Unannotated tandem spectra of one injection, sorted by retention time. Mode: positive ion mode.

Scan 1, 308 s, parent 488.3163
470.2827:999 413.2646:756 471.2859:341 337.2652:282 456.2587:282 334.8591:277 486.2625:272 455.2765:262 263.1674:252 228.1537:247 260.0865:237 228.0786:232 327.2218:232 385.3367:232 401.0476:232 140.1457:227 233.1169:223 250.1776:223 395.2643:223 420.7101:217 479.8793:217 227.1417:213 322.2757:213 408.4192:213 427.7982:213 201.1584:208 416.2923:208 472.3055:208 229.0686:203 304.8456:203 383.1948:198 391.0464:198 391.9048:198 188.0249:193 243.1786:193 249.1523:193

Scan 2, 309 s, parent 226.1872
138.9646:999 116.0701:437 114.9598:385 119.9401:377 158.9962:363 156.9714:348 120.9496:333 194.8876:333 140.1009:318 118.9634:311 96.9375:296 145.1015:296 150.9492:281 147.0934:274 149.9459:274 140.9574:266 166.9743:259 211.0732:259 145.9899:252 156.1754:252 164.9132:244 101.9467:207 184.9657:200 105.0650:192 149.0649:148 134.9521:89 175.0186:81

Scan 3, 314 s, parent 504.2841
367.0970:999 449.3545:863 486.2513:829 88.0394:745 265.0952:711 326.8942:711 502.4606:677 414.8396:660 438.0434:660 202.9237:626 227.0157:626 286.8945:626 400.7805:609 458.2583:609 343.1666:592 427.0368:592 488.3134:592 369.7866:576 446.1620:576 323.1516:558 53.0091:542 478.7680:542 488.2827:542 392.8115:525 420.2651:525 319.2741:508 318.8546:491 161.0128:440 446.3807:440 474.7741:440 390.3499:406 485.8886:372

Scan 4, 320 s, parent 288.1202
237.1044:999 145.1193:476 219.0858:446 183.0712:440 201.0760:410 103.0746:351 193.9687:333 180.9207:327 151.0982:309 126.9785:291 107.0531:274 239.1631:268 134.9380:256 103.9556:250 100.9642:238 163.0293:238 178.0543:238 205.1296:238 231.1879:232 133.9595:226 203.1107:226 189.7809:214 268.2248:214 236.9368:208 231.0789:202 163.1233:190 166.0751:190 260.9567:190 272.0883:184 281.9264:184 245.0846:178 272.9393:178 202.0766:161 146.1244:149 233.9104:113 224.0921:95

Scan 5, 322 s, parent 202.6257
201.0780:999 183.0681:666 155.9887:468 153.9718:439 161.0505:397 134.9417:369 147.9683:347 158.9709:326 116.9744:312 166.9561:290 131.9583:276 140.9606:276 182.9611:269 101.9504:262 156.8899:255 130.9997:248 133.0282:248 153.0101:241 152.9559:227 110.9722:220 181.0975:198 128.9846:177 151.0395:128

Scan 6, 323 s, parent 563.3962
415.8617:999 288.0620:876 267.1211:842 448.4477:842 329.1687:771 413.1265:771 222.9525:753 560.3292:753 415.9226:736 319.1922:701 248.2419:684 299.2004:684 309.2363:684 430.8332:666 522.9852:666 283.0215:649 283.2014:649 281.1919:631 298.0242:631 398.8621:631 422.3648:631 305.1687:613 116.1065:596 252.9459:596 403.1467:596 439.7987:596 265.0011:578 303.2351:578 325.0865:578 398.0278:578 434.8457:578 294.8714:561 424.0149:561 314.8687:544 389.2966:544 514.4856:544

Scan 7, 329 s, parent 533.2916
342.8945:999 514.3017:962 357.6523:943 367.8112:870 300.9147:851 258.1966:796 361.8162:796 402.9998:796 215.0303:759 235.1266:740 435.9182:740 263.2583:722 276.0597:722 109.0603:703 142.0752:703 251.1833:703 265.1022:703 223.0779:684 262.2549:684 281.2727:684 432.9437:684 347.0942:666 380.0150:666 523.7605:666 476.2595:629 346.1418:611 441.0236:611 490.1811:611 289.1345:574 412.8524:555 495.0093:555 499.8746:555 377.2343:537 387.1720:537 445.2679:518 528.7510:518

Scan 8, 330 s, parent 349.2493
330.2693:999 121.1049:805 141.0072:791 217.0195:763 157.0998:749 171.0238:749 147.1202:639 181.1275:639 277.1487:625 297.1641:625 107.0987:611 189.0391:611 263.1613:583 260.8964:569 299.1976:569 133.1011:555 289.1378:555 273.8747:541 239.0161:527 173.0968:513 179.1427:513 219.0945:513 304.9156:513 119.0852:486 244.1016:486 286.8174:458 150.9910:430 183.1124:430 188.0661:430 266.9330:416 117.0673:403 127.0730:361 187.0794:361 218.8883:361 236.1354:347 105.0733:319

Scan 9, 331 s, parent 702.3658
262.2515:999 346.7567:364 452.0849:342 133.0814:307 461.0370:307 134.9985:300 158.9689:285 169.0022:285 437.2072:285 109.0665:271 215.0594:271 438.1816:264 557.2299:257 425.1395:250 700.3461:250 264.2729:243 391.2870:243 641.3997:243 685.4719:243 99.9850:235 192.0971:235 293.9466:235 522.9635:235 497.4877:221 537.3208:214 699.5717:214 417.2193:207 509.7752:207 698.3404:207 428.8533:200 493.8010:185 609.7659:185 699.3658:185 541.3190:178 477.2415:171 510.8138:171

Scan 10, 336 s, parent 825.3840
366.0342:999 546.0901:584 528.0881:488 384.0420:449 262.2468:396 663.2967:386 764.2822:386 183.1365:275 664.3108:265 645.3010:261 383.2105:232 569.5833:232 602.2508:227 791.3613:227 137.9911:222 341.0317:217 485.0339:217 732.7523:208 530.0693:193 486.0645:188 433.0260:183 503.0519:183 606.8641:183 410.0783:179 322.9872:174 617.1747:174 765.2980:174 357.8251:169 461.2460:169 548.1006:169 789.3469:169 386.0562:164 529.2539:164 531.9268:159 585.2606:159 605.7761:159

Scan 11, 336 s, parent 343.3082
240.2321:999 233.1565:476 264.1500:380 277.8977:380 124.0164:365 172.0925:365 163.9759:357 218.1290:325 241.2302:325 123.0400:317 149.0237:309 189.1375:309 299.8828:309 114.0866:301 152.0591:301 303.9152:301 309.1561:301 287.1510:293 294.9162:278 218.0291:270 228.9031:270 242.2361:270 277.9741:262 121.0041:254 135.1187:246 238.8836:246 140.8535:238 109.0955:230 153.0547:222 201.0428:222 219.2770:190 159.1168:182 297.8905:174 293.8917:135 272.8872:79 105.9380:48

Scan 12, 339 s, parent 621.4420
397.3535:999 462.0414:890 289.1477:874 368.8307:718 618.3323:702 546.1360:640 378.8592:625 321.1728:609 462.9489:593 413.2767:577 484.2803:577 251.1325:562 413.1634:562 555.8865:562 560.1179:562 507.5573:546 542.1802:546 217.9321:531 379.2855:500 449.2874:500 575.2739:500 394.2570:484 434.3317:484 437.2030:484 324.1438:468 522.7764:468 542.9452:468 614.3201:468 265.1894:453 449.8782:453 512.2314:453 377.1952:437 415.2495:437 210.1317:421 366.1712:421 323.1304:406

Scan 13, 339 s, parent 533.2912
280.2552:999 438.4604:876 413.8596:691 162.0501:676 185.0728:661 211.0906:645 360.9190:645 387.1872:645 157.0922:630 282.2747:630 305.2769:630 231.1581:614 320.2461:614 131.0843:599 363.1750:584 271.2031:568 380.3560:568 385.9115:568 387.9826:568 319.1535:553 103.0753:538 284.2175:538 383.1015:538 82.9098:507 285.1107:507 279.1268:476 451.0948:476 160.1252:461 391.1765:461 486.3937:461 222.1155:445 531.7156:445 296.9535:430 343.1485:430 404.9114:430 377.1179:384

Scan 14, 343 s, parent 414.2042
133.0632:999 119.0834:647 227.0486:503 360.9111:424 264.2625:416 179.1050:400 111.0793:392 281.1385:392 359.9211:392 121.0937:376 350.0364:376 240.1678:368 259.9772:368 320.2991:368 275.1371:360 359.8682:360 255.1698:352 351.2104:352 366.0451:352 143.0873:344 283.0406:344 385.9463:344 289.1643:336 305.1757:320 399.9600:320 107.9529:312 113.0599:312 297.1624:312 321.2437:312 365.1584:312 150.1335:304 209.1142:304 322.9912:304 351.2700:304 370.8862:304 352.8834:296

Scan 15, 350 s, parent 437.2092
201.1128:999 435.2393:881 154.0878:749 375.1905:710 342.7899:697 372.8771:631 322.8791:578 407.2726:578 417.3397:578 381.2133:565 216.9776:539 399.1715:539 341.1815:513 303.1164:487 359.1128:473 182.1729:460 304.1329:460 242.0681:447 307.1532:447 435.2019:434 339.1954:421 377.6581:421 386.1685:421 224.8761:407 251.1286:407 307.0486:407 423.3423:394 332.8690:342 349.1575:342 349.1984:342 365.2338:342 344.8825:315 392.2231:289 315.1543:250 206.0912:237 435.2766:237

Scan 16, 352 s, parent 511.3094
239.1767:999 215.1738:846 241.2021:837 213.1629:774 135.1150:756 257.1917:738 111.1212:540 117.0692:522 228.0513:513 255.1633:513 121.0652:495 163.1492:486 173.1267:477 455.1085:477 131.0021:468 251.1605:468 157.1049:459 161.1331:450 140.1408:441 259.2115:441 285.0733:441 141.0683:432 178.1101:432 412.9200:423 447.8449:423 187.1103:414 251.0816:414 119.0964:405 196.0896:405 205.1183:396 331.2119:396 51.9952:387 79.0095:387 107.0470:387 131.0870:387 147.1150:387

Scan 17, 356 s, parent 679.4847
177.1619:999 149.1296:974 261.2237:938 453.1804:853 135.1323:804 262.2315:743 576.1371:719 514.8555:670 296.7986:633 365.1961:560 233.2230:548 339.1701:536 356.1960:536 243.2496:524 353.2614:524 173.1362:512 163.1475:500 191.1433:500 479.3120:500 622.6991:500 62.8972:487 161.1388:487 218.1933:487 134.1070:475 176.1525:475 147.1173:463 354.2603:463 361.9135:463 187.1523:451 231.1818:451 244.2067:451 261.2558:451 420.3381:451 163.0603:439 192.0332:439 410.8477:439

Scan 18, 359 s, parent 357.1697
228.0554:999 195.1045:747 204.1107:740 293.0584:589 294.0565:582 276.1322:560 277.1349:474 205.1158:467 131.0036:453 156.0339:439 149.0130:431 158.9968:424 153.8239:410 199.0245:395 300.2276:388 128.0463:381 332.9062:381 167.0927:374 173.0888:374 123.0444:367 107.0863:352 115.0538:352 274.1512:352 191.0419:345 265.8997:345 296.9226:345 306.9483:345 315.1546:338 340.2530:338 314.1526:331 124.9904:323 195.1517:323 317.1583:323 152.0198:316 267.1344:316 314.9998:316

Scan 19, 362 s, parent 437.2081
303.1229:999 350.8966:841 113.0068:657 369.8663:657 302.8605:644 226.9433:605 352.9988:552 433.1658:552 271.1140:539 434.2974:539 416.8318:526 130.9974:512 161.0959:512 304.1920:512 316.8598:512 327.9993:512 156.9671:500 237.0745:487 349.2022:487 299.1174:473 131.0851:460 250.8008:460 435.3059:460 85.8697:447 375.2138:447 435.2353:447 418.2552:434 435.1954:434 347.2189:421 377.8903:421 179.0675:407 417.2138:407 341.8032:394 355.1935:394 258.1348:381 201.0338:368

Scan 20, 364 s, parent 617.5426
320.2545:999 280.2599:225 358.6600:162 281.7194:153 320.2990:153 184.0963:147 321.2555:144 533.2718:144 181.0788:138 511.1141:138 549.2307:138 319.1886:135 525.0170:132 207.1014:129 410.0051:129 320.1458:126 359.2868:126 466.7287:126 413.0536:123 351.1692:114 428.8358:114 419.1435:111 579.2612:111 285.0868:108 289.9804:108 322.2639:108 324.1612:108 463.2866:108 474.7781:108 547.3545:108 196.1063:105 321.7861:105 437.1769:105 438.8349:105 229.1437:102 355.0326:102

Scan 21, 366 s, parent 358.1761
277.1338:999 228.0542:946 147.0296:808 196.1072:785 237.0607:717 156.0339:701 163.1450:610 203.0244:480 191.0441:458 277.1642:458 182.0266:442 278.1405:435 147.1051:412 238.1114:404 158.9963:397 219.0436:397 157.0369:389 234.0320:389 243.2153:381 285.0158:374 289.1300:374 331.1355:374 125.0969:366 299.1587:366 204.0334:359 205.1180:359 239.0521:359 293.0495:359 150.1333:351 170.9948:351 335.2564:351 244.0168:343 263.1022:343 318.1720:343 137.0897:336 201.0112:336

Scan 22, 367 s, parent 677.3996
261.2203:999 243.2113:854 437.1953:827 262.2250:580 163.0634:430 335.2547:414 133.0992:408 354.2686:387 279.2342:360 184.1204:301 471.1935:301 163.1079:295 244.7853:295 163.1458:290 188.1583:290 632.3061:285 177.1211:269 177.1708:263 244.2118:263 255.2107:258 131.0885:247 319.1882:242 485.4885:242 572.0829:242 171.1143:236 439.1847:236 145.0484:231 263.1474:231 336.2541:231 533.2886:231 215.1740:226 512.2885:226 237.1480:220 449.8769:220 113.0978:215 265.1757:215

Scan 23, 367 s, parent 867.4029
453.1678:999 454.1673:415 699.3375:159 342.0386:150 455.1706:150 765.5212:144 638.7185:134 437.1953:125 533.2849:125 409.2191:122 790.5195:122 278.2123:119 454.2187:115 612.0217:115 704.2305:115 743.1475:115 760.6553:112 804.9103:112 430.2254:109 557.2748:109 523.9816:106 619.8460:106 779.0225:106 851.0609:106 454.2484:100 619.2218:100 482.8171:97 439.1930:94 449.2312:94 761.5723:94 669.9255:91 295.1444:87 456.1589:87 453.2351:81 323.1403:78 718.0462:78

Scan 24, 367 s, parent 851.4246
437.1909:999 438.1930:324 472.2612:150 621.2343:140 731.6677:140 398.8137:136 676.2407:123 310.2481:119 437.3221:116 671.3275:109 808.6359:109 461.0396:106 580.5546:106 810.0061:106 395.2009:102 439.2097:102 791.8911:102 808.0699:102 724.0160:99 555.1953:95 807.9996:95 294.2800:92 439.1721:92 757.2941:92 437.2930:89 533.2711:89 764.3542:89 848.8733:85 439.2931:78 453.1599:68 699.0270:68 849.0763:65 780.4397:61

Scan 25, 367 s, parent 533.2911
104.1061:999 166.0623:331 185.0859:319 420.1888:319 232.0238:306 245.0378:306 173.1322:288 203.0454:288 105.0689:276 366.7991:276 519.6082:276 149.1497:270 281.1415:270 340.1458:270 132.0977:264 275.0444:251 280.2545:251 332.2122:251 425.3393:251 158.9960:245 265.1661:245 361.1981:245 476.8357:245 500.5896:245 149.1011:239 186.0186:239 267.1306:239 476.2665:239 231.2271:233 327.0485:233 177.1656:227 276.1216:227 293.0931:227 358.1670:227 370.8853:227 461.2407:227

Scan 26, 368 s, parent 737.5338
624.2693:999 117.0928:982 473.2092:929 377.2678:841 721.5175:824 528.8132:807 294.2802:789 567.0956:789 438.1958:771 107.9673:719 331.0053:719 437.2308:719 534.2831:701 601.1446:701 703.9827:684 413.1624:666 314.0460:648 703.3174:648 372.9926:614 451.1826:614 407.2328:579 423.2197:579 576.4761:579 347.1634:561 437.1967:543 538.2930:526 554.7267:526 693.4395:526 413.2596:508 447.2720:491 462.2329:491 573.2407:491 722.7048:491 481.8338:456 656.8231:456 602.8098:438

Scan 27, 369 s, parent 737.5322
610.7437:999 393.1708:981 275.1242:929 562.7588:841 650.8648:788 189.1073:771 362.9599:754 385.2978:736 468.8473:718 323.1948:701 438.1853:666 418.8792:631 421.2125:631 243.2128:613 405.8451:613 459.2007:613 400.6692:596 241.0665:578 626.8643:578 200.1520:561 511.3488:561 598.9957:561 632.6231:561 646.6774:561 301.1905:543 687.0927:543 461.2117:508 479.2737:508 399.2123:491 421.1594:473 645.2407:473 216.9196:455 334.2621:421 581.0741:421 437.1776:403 651.7334:403

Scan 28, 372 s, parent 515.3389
184.0708:999 178.1668:429 104.1060:342 177.1686:331 261.2187:326 157.1032:320 231.1276:315 168.0046:304 102.0713:293 171.1225:288 512.3210:288 283.0273:282 230.1965:271 117.0662:266 159.1220:261 122.1056:255 215.1743:255 235.1054:255 247.1676:255 500.3053:255 131.0814:250 259.2044:250 331.2666:250 173.0781:244 209.1286:244 368.9412:244 113.0917:239 318.2578:239 304.2169:233 412.9972:233 120.0862:228 140.0726:228 189.1605:228 271.1374:228 332.0205:228 453.5241:228

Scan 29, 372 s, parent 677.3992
261.2198:999 243.2093:649 163.1494:413 335.2618:395 244.2100:381 275.1339:295 116.9789:263 424.0970:259 151.1106:245 293.0663:245 420.7222:236 149.0945:232 614.2061:232 135.1174:218 131.0837:213 165.1277:213 175.1529:213 121.0954:209 325.1081:209 334.2729:209 437.1898:209 511.7446:209 572.8032:209 133.0995:204 411.2678:204 311.0977:200 109.0984:195 434.9288:195 531.7565:195 675.3505:195 147.1158:191 163.0549:191 174.1402:191 233.2245:191 276.1649:191 419.1927:191

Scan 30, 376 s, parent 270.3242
158.1889:999 98.9837:396 159.1904:367 138.9654:251 227.1298:246 212.1358:222 222.9200:212 147.1176:208 156.9749:198 253.1171:193 255.2845:193 123.0885:179 156.1736:179 180.9558:179 195.9867:179 171.0991:174 201.1669:174 157.1720:169 228.0817:169 157.0323:164 163.0499:164 268.1992:164 96.0850:154 178.0413:150 136.1223:145 250.9400:145 113.9931:135 158.8959:111 152.0664:43

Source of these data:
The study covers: Acropora, Porites
Instrument: maXis
Setting: Vostok island
Extract: 70% methanol
Material: coral or algae tissue disc
Transect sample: E
Method: maXis qTOF positive mode
Study: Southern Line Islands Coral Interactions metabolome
